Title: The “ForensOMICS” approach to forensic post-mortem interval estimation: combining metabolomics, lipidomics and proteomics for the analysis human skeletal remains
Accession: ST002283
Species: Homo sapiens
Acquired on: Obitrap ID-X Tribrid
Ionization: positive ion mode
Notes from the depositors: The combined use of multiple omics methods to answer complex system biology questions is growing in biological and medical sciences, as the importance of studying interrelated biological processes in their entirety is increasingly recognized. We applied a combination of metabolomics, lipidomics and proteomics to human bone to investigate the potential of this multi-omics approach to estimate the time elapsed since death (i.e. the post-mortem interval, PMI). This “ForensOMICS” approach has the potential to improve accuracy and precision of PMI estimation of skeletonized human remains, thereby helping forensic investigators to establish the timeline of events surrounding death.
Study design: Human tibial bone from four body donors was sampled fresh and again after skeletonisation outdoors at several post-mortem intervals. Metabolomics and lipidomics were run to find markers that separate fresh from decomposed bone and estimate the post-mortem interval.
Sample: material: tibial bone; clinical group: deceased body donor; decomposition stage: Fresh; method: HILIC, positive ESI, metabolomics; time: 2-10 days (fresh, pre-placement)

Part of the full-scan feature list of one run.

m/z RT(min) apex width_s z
132.1126 7.02 1.6e5 5 -
112.0865 7.02 1.5e5 6 -
427.8134 7.02 1.2e5 18 -
578.4123 7.02 9.6e4 2 -
525.2652 7.02 8.3e4 8 -
583.4081 7.02 7.1e4 3 -
695.5082 7.02 6.6e4 5 -
445.7889 7.02 6.4e4 3 -
454.2288 7.02 6.2e4 9 -
518.3152 7.02 4.8e4 14 -
451.8134 7.02 4.6e4 13 -
275.1956 7.03 6.1e4 7 -
146.1170 7.04 2.1e5 6 -
607.4556 7.05 5.1e4 7 -
239.1858 7.05 4.6e4 5 -
144.0762 7.06 1.3e5 5 -
352.1471 7.06 9.5e4 5 -
312.1543 7.07 1.5e5 6 -
372.2587 7.07 1.2e5 13 -
460.3107 7.07 7.4e4 12 -
106.0495 7.07 6.7e4 4 -
173.4610 7.08 2.6e5 2 -
608.3833 7.08 2.2e5 51 -
535.9002 7.08 2.0e5 3 -
652.4093 7.08 2.0e5 39 -
696.4352 7.08 1.6e5 13 -
328.2320 7.08 1.4e5 9 -
275.1704 7.08 1.4e5 3 -
625.7264 7.08 1.1e5 3 -
567.6943 7.08 9.4e4 3 -
375.2233 7.08 9.1e4 4 -
800.5579 7.08 8.6e4 3 -
565.3595 7.08 8.4e4 48 -
924.1368 7.08 7.2e4 3 -
452.3937 7.08 7.1e4 10 -
424.3625 7.08 6.8e4 8 -
412.7827 7.08 6.6e4 4 -
440.2130 7.08 6.5e4 5 -
626.3956 7.08 6.0e4 5 -
422.3833 7.08 5.7e4 3 -
892.5413 7.08 5.7e4 3 -
598.0836 7.08 5.5e4 8 -
549.0603 7.08 5.4e4 36 -
651.9838 7.08 5.1e4 5 -
865.5939 7.08 5.0e4 5 -
274.2730 7.08 4.9e4 6 -
828.5131 7.08 4.6e4 4 -
492.8152 7.09 3.0e5 15 -
211.1546 7.09 5.3e4 6 -
408.7877 7.10 5.4e4 11 -
226.1542 7.12 9.1e4 4 -
127.0861 7.12 9.0e4 8 -
488.8208 7.12 6.7e4 16 -
329.2284 7.12 6.5e4 6 -
173.4605 7.13 9.6e4 2 -
217.1538 7.13 6.1e4 5 -
673.4943 7.13 5.1e4 8 -
343.2080 7.13 4.8e4 4 -
668.9826 7.13 4.6e4 9 -
134.1170 7.16 1.0e5 5 -
659.3130 7.16 6.1e4 5 -
470.8104 7.17 2.8e5 19 -
570.7108 7.17 2.8e5 11 1
184.9848 7.17 2.6e5 16 -
521.7710 7.17 2.2e5 17 -
489.8052 7.17 2.2e5 17 -
512.8206 7.17 2.1e5 29 -
469.7990 7.17 1.9e5 15 -
139.9873 7.17 1.4e5 19 -
143.9584 7.17 1.1e5 10 -
301.8873 7.17 9.4e4 6 -
587.7372 7.17 8.6e4 9 -
687.6378 7.17 7.8e4 5 -
141.9828 7.17 7.4e4 9 -
493.8169 7.17 6.8e4 8 -
280.8667 7.17 6.4e4 15 -
468.8147 7.17 6.3e4 17 -
568.7149 7.17 5.3e4 14 -
145.9538 7.17 4.8e4 9 -
573.2973 7.18 6.3e4 5 -
369.1763 7.18 6.1e4 16 -
173.4611 7.19 8.9e4 3 -
697.4380 7.19 5.9e4 5 -
426.2815 7.19 5.3e4 6 -
651.4535 7.19 4.7e4 20 -
173.1390 7.20 1.2e5 5 -
183.1121 7.21 5.7e4 5 -
196.1437 7.22 3.1e5 4 1
425.2136 7.22 1.0e5 5 1
638.6981 7.22 6.3e4 38 -
181.0250 7.26 1.4e5 3 -
702.5025 7.26 1.0e5 3 -
183.0232 7.26 6.8e4 3 -
636.9636 7.26 6.1e4 5 -
768.5427 7.26 5.8e4 2 2
655.0772 7.26 5.4e4 9 -
680.4875 7.26 4.9e4 5 2
453.2085 7.26 4.7e4 6 -
221.0282 7.27 5.9e4 2 -
175.0230 7.27 5.5e4 2 -
658.4768 7.28 8.6e4 5 2
346.1823 7.28 8.4e4 5 -
724.5159 7.28 7.5e4 4 2
393.2089 7.28 7.2e4 6 -
666.4719 7.28 6.6e4 3 -
349.1825 7.28 6.5e4 12 -
641.4025 7.28 6.3e4 3 -
644.4602 7.28 5.3e4 5 -
614.9514 7.28 5.3e4 3 -
776.5391 7.28 4.9e4 2 -
746.5290 7.28 4.9e4 5 2
287.1339 7.28 4.8e4 11 -
626.3953 7.28 4.8e4 3 -
752.4681 7.28 4.6e4 5 -
688.4869 7.28 4.6e4 3 -
270.1073 7.29 7.7e4 7 -
330.1647 7.30 2.1e5 6 1
312.1541 7.30 6.9e4 6 -
173.4589 7.32 1.3e5 6 -
771.0494 7.32 7.4e4 5 -
270.1914 7.32 7.1e4 5 -
137.0653 7.32 6.4e4 4 -
607.4277 7.32 5.9e4 6 -
598.0842 7.32 5.8e4 15 -
327.3804 7.32 5.4e4 6 -
261.1297 7.32 5.2e4 3 -
496.2500 7.32 5.1e4 6 -
224.1272 7.32 5.0e4 5 -
572.2306 7.33 1.9e5 5 1
595.3072 7.34 7.2e4 5 1
603.1600 7.34 6.6e4 4 -
141.0764 7.35 2.2e5 5 -
115.0861 7.38 1.2e5 5 -
295.1753 7.38 6.9e4 4 -
443.2237 7.38 6.6e4 5 -
313.1494 7.38 6.2e4 6 -
366.2019 7.38 5.9e4 6 -
424.2184 7.38 5.1e4 5 -
673.4948 7.38 4.9e4 12 -
154.0969 7.42 5.5e4 5 -
476.2129 7.43 6.8e4 5 -
129.1017 7.44 3.0e5 5 -
229.1651 7.44 1.0e5 5 -
570.2865 7.44 5.3e4 7 -
387.2597 7.45 9.0e4 3 -
460.3106 7.45 8.9e4 10 -
885.5465 7.45 6.5e4 2 -
680.7606 7.45 6.4e4 3 -
385.2441 7.45 6.3e4 3 -
504.3366 7.45 6.3e4 24 -
384.1873 7.45 5.9e4 4 -
717.5208 7.45 5.2e4 17 2
685.6508 7.45 4.8e4 8 -
582.2903 7.48 1.1e5 4 1
483.2550 7.48 6.6e4 5 -
143.1174 7.48 5.7e4 4 -
173.4621 7.49 1.3e5 2 -
270.1915 7.49 9.4e4 4 -
496.2503 7.50 4.9e4 5 -
215.1383 7.51 1.9e5 5 -
200.1387 7.52 1.5e5 5 -
274.1501 7.54 9.9e4 6 -
491.2237 7.54 5.0e4 5 -
126.0545 7.57 3.1e5 15 -
442.2286 7.57 6.5e4 5 -
766.2229 7.57 5.6e4 4 -
309.1798 7.57 5.5e4 5 -
651.4823 7.57 4.8e4 9 -
758.3692 7.58 4.9e4 5 -
200.1275 7.58 2.2e5 5 1
735.2938 7.58 9.0e4 5 1
416.2847 7.59 1.0e5 10 1
186.9803 7.59 8.1e4 18 -
463.2540 7.59 4.6e4 7 -
274.1388 7.61 7.6e4 3 -
140.0813 7.61 6.6e4 5 -
741.4633 7.61 6.0e4 7 -
242.1856 7.61 4.7e4 3 -
568.7338 7.61 4.6e4 6 -
509.3333 7.62 1.1e5 5 1
174.0380 7.63 9.8e4 5 -
140.9952 7.63 7.4e4 26 -
703.3387 7.63 6.6e4 5 -
306.8911 7.64 1.2e5 27 -
161.9690 7.64 6.1e4 17 -
308.8865 7.64 4.9e4 24 -
115.0861 7.65 2.3e5 5 -
248.1484 7.68 3.2e5 5 1
185.1278 7.68 3.1e5 5 1
284.1706 7.68 1.2e5 4 -
173.4598 7.68 1.2e5 5 -
498.2182 7.68 4.6e4 4 -
358.2077 7.69 3.2e5 5 1
335.1315 7.69 2.6e5 5 1
429.2446 7.69 2.5e5 5 1
256.1759 7.69 2.0e5 4 1
295.1392 7.69 4.9e4 5 -
541.2717 7.69 4.7e4 4 -
406.1690 7.70 3.3e5 5 1
371.2034 7.70 2.8e5 5 1
